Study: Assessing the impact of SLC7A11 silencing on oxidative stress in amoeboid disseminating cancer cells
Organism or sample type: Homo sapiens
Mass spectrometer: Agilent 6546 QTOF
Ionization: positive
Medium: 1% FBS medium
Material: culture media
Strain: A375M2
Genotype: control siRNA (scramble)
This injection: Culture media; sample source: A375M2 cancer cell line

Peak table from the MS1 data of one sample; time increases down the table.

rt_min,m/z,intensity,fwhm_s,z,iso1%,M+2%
10.04,490.171,3.5e4,6,1,28,10
10.04,489.013,3.3e4,7,1,17,9
10.04,227.101,2.5e4,6,-,-,-
10.04,105.043,1.9e4,7,-,-,-
10.04,139.085,1.7e4,7,-,-,-
10.04,247.109,1.6e4,7,-,-,-
10.04,359.032,1.6e4,22,1,31,-
10.04,218.010,1.3e4,12,-,-,-
10.04,284.145,1.3e4,4,-,-,-
10.04,393.973,1.3e4,11,1,22,-
10.04,664.976,1.0e4,7,-,-,-
10.04,202.051,9.9e3,7,-,-,-
10.04,174.021,7.5e3,11,-,-,-
10.04,110.070,7.2e3,7,-,-,-
10.04,587.145,6.8e3,5,-,-,-
10.04,473.035,6.6e3,7,-,-,-
10.04,593.163,6.3e3,6,-,-,-
10.04,156.076,6.0e3,4,-,-,-
10.04,609.129,5.6e3,5,-,-,-
10.04,153.101,5.3e3,5,-,-,-
10.04,471.112,5.2e3,7,-,-,-
10.06,313.051,1.9e4,6,1,14,-
10.06,510.994,1.6e4,7,-,-,-
10.06,465.094,1.1e4,7,1,26,-
10.06,110.059,1.0e4,12,-,-,-
10.06,313.059,9.4e3,8,-,-,-
10.06,199.106,8.4e3,5,-,-,-
10.06,526.959,7.6e3,7,-,-,-
10.06,207.042,6.4e3,6,-,-,-
10.06,532.975,6.3e3,7,-,-,-
10.06,153.064,6.2e3,7,-,-,-
10.06,686.954,6.2e3,7,-,-,-
10.06,194.064,6.1e3,10,-,-,-
10.06,732.492,5.8e3,4,-,-,-
10.06,199.069,5.8e3,7,-,-,-
10.06,615.146,5.6e3,5,-,-,-
10.06,708.937,5.2e3,6,-,-,-
10.07,416.224,1.2e4,4,-,-,-
10.07,1146.957,1.2e4,4,2,90,-
10.07,539.263,1.1e4,6,-,-,-
10.07,267.118,9.8e3,8,-,-,-
10.07,295.123,9.1e3,4,-,-,-
10.07,518.292,5.5e3,6,-,-,-
10.09,569.190,1.1e4,4,-,-,-
10.09,564.354,7.3e3,4,-,-,-
10.09,264.046,5.8e3,4,-,-,-
10.09,770.631,5.8e3,4,-,-,-
10.11,632.146,1.8e4,8,1,37,-
10.11,447.137,1.1e4,7,1,27,-
10.11,453.155,8.2e3,6,-,-,-
10.11,453.339,7.4e3,4,-,-,-
10.11,725.260,6.6e3,5,-,-,-
10.11,585.283,6.2e3,4,-,-,-
10.11,654.127,5.8e3,6,-,-,-
10.12,493.037,3.2e4,7,1,22,-
10.12,425.156,1.8e4,7,1,28,-
10.12,138.090,1.8e4,7,-,-,-
10.12,887.333,1.8e4,6,2,94,-
10.12,502.149,1.5e4,5,-,-,-
10.12,409.179,1.3e4,7,1,34,-
10.12,418.875,9.4e3,27,-,-,-
10.12,975.309,6.5e3,5,-,-,-
10.12,731.276,6.4e3,4,-,-,-
10.12,703.276,6.1e3,5,-,-,-
10.12,901.331,5.8e3,6,2,89,-
10.12,211.512,5.8e3,4,-,-,-
10.12,211.441,5.5e3,5,-,-,-
10.14,127.058,3.7e4,7,1,10,-
10.14,125.070,3.6e4,6,-,-,-
10.14,535.259,3.6e4,5,1,41,20
10.14,573.216,3.5e4,5,1,27,-
10.14,158.116,3.5e4,7,-,-,-
10.14,829.356,3.3e4,5,1,52,-
10.14,851.338,3.2e4,5,1,46,-
10.14,807.374,3.1e4,5,1,40,-
10.14,183.111,2.9e4,6,1,13,-
10.14,868.360,2.7e4,6,2,92,-
10.14,224.027,2.4e4,5,-,-,-
10.14,749.176,2.4e4,6,1,31,-
10.14,647.019,2.4e4,6,1,18,-
10.14,890.341,1.9e4,6,2,82,-
10.14,455.079,1.7e4,6,1,39,-
10.14,857.353,1.6e4,3,-,-,-
10.14,668.999,1.6e4,7,1,23,-
10.14,211.386,1.5e4,6,-,-,-
10.14,341.099,1.5e4,7,-,-,-
10.14,317.085,1.4e4,5,-,-,-
10.14,771.159,1.4e4,5,-,-,-
10.14,515.019,1.3e4,7,-,-,-
10.14,509.003,1.2e4,7,-,-,-
10.14,474.151,1.2e4,6,-,-,-
10.14,176.064,1.2e4,4,-,-,-
10.14,211.402,1.1e4,6,-,-,-
10.14,813.379,1.1e4,4,-,-,-
10.14,239.137,1.0e4,6,-,-,-
10.14,499.053,9.7e3,6,-,-,-
10.14,758.284,9.3e3,4,-,-,-
10.14,765.143,9.3e3,5,-,-,-
10.14,144.091,8.9e3,6,-,-,-
10.14,477.065,8.9e3,7,-,-,-
10.14,591.891,8.8e3,6,3,65,-
10.14,793.142,8.7e3,5,-,-,-
10.14,684.965,8.4e3,7,-,-,-
10.14,521.035,8.3e3,6,-,-,-
10.14,281.078,8.3e3,6,-,-,-
10.14,690.980,8.1e3,7,-,-,-
10.14,712.963,8.0e3,5,-,-,-
10.14,457.070,8.0e3,6,-,-,-
10.14,898.321,7.5e3,6,2,106,-
10.14,755.188,7.3e3,5,-,-,-
10.14,730.290,7.0e3,4,-,-,-
10.14,941.105,6.9e3,5,-,-,-
10.14,996.432,6.9e3,4,-,-,-
10.14,110.095,6.2e3,5,-,-,-
10.14,986.305,5.8e3,6,2,101,-
10.14,124.074,5.6e3,6,-,-,-
10.14,440.858,5.6e3,46,-,-,-
10.14,711.218,5.3e3,4,-,-,-
10.14,425.052,5.3e3,5,-,-,-
10.16,211.420,8.7e3,6,-,-,-
10.16,251.101,7.7e3,6,-,-,-
10.16,193.132,6.6e3,6,-,-,-
10.16,290.193,6.6e3,8,-,-,-
10.17,190.178,1.4e4,5,-,-,-
10.17,822.811,9.7e3,6,2,71,-
10.17,142.158,8.1e3,5,-,-,-
10.19,274.105,2.1e4,6,-,-,-
10.19,814.830,2.0e4,6,2,81,-
10.19,803.838,1.5e4,6,2,103,-
10.19,490.171,1.4e4,6,1,39,-
10.19,811.014,1.1e4,9,1,40,-
10.19,825.815,7.9e3,6,2,90,-
10.19,986.975,7.4e3,10,1,56,-
10.19,1008.969,5.2e3,6,-,-,-
10.21,298.050,3.7e4,6,-,-,-
10.21,789.034,3.2e4,10,1,33,26
10.21,176.069,3.2e4,6,1,12,-
10.21,177.031,2.9e4,6,-,-,-
10.21,427.091,2.8e4,5,-,-,-
10.21,189.067,2.4e4,6,-,-,-
10.21,613.073,2.4e4,9,1,31,-
10.21,295.072,2.3e4,6,1,16,-
10.21,202.030,2.0e4,6,-,-,-
10.21,602.153,1.9e4,6,1,25,-
10.21,116.069,1.8e4,9,-,-,-
10.21,513.104,1.4e4,11,1,31,-
10.21,783.168,1.3e4,6,1,56,33
10.21,179.047,1.2e4,6,-,-,-
10.21,214.926,1.2e4,10,-,-,-
10.21,185.069,1.1e4,6,-,-,-
10.21,200.036,1.1e4,7,-,-,-
10.21,964.996,1.1e4,9,1,45,-
10.21,289.098,1.0e4,7,-,-,-
10.21,142.031,1.0e4,6,-,-,-
10.21,795.048,1.0e4,10,-,-,-
10.21,406.277,1.0e4,5,-,-,-
10.21,395.211,9.3e3,4,-,-,-
10.21,457.082,8.7e3,11,-,-,-
10.21,533.212,8.4e3,9,-,-,-
10.21,257.129,6.7e3,14,-,-,-
10.21,826.979,6.6e3,9,-,-,-
10.21,473.111,6.5e3,6,-,-,-
10.21,971.005,5.5e3,10,-,-,-
10.21,493.121,5.4e3,7,-,-,-
10.21,175.085,5.2e3,10,-,-,-
10.22,220.040,3.2e4,6,1,20,-
10.22,180.061,1.7e4,7,-,-,-
10.22,210.108,1.5e4,10,-,-,-
10.22,454.038,1.2e4,6,-,-,-
10.22,583.289,9.0e3,5,-,-,-
10.22,195.024,8.0e3,7,-,-,-
10.22,318.162,7.2e3,4,-,-,-
10.22,177.997,7.1e3,10,-,-,-
10.22,128.052,6.7e3,5,-,-,-
10.22,257.057,6.0e3,7,-,-,-
10.22,817.031,5.6e3,9,-,-,-
10.24,120.080,1.6e4,8,-,-,-
10.24,619.088,1.5e4,10,1,34,-
10.24,162.090,1.4e4,6,-,-,-
10.24,773.064,1.0e4,16,-,-,-
10.24,608.381,9.2e3,4,-,-,-
10.24,163.074,6.1e3,5,-,-,-
10.24,949.027,5.9e3,14,-,-,-
10.24,309.127,5.8e3,23,-,-,-
10.24,289.160,5.6e3,4,-,-,-
10.26,337.049,7.7e3,16,-,-,-
10.26,336.119,7.0e3,20,-,-,-
10.26,144.064,6.6e3,11,-,-,-
10.26,372.149,6.3e3,5,-,-,-
10.26,1008.955,5.3e3,10,-,-,-
10.27,535.271,9.5e3,6,-,-,-
10.27,869.211,9.1e3,7,1,65,-
10.27,215.137,8.4e3,6,-,-,-
10.27,100.075,7.7e3,8,-,-,-
10.27,137.070,5.9e3,11,-,-,-
10.27,184.095,5.9e3,5,-,-,-
10.27,211.439,5.7e3,5,-,-,-
10.29,141.101,3.6e4,6,-,-,-
10.29,727.197,3.1e4,5,1,28,-
10.29,557.247,2.1e4,5,1,32,-
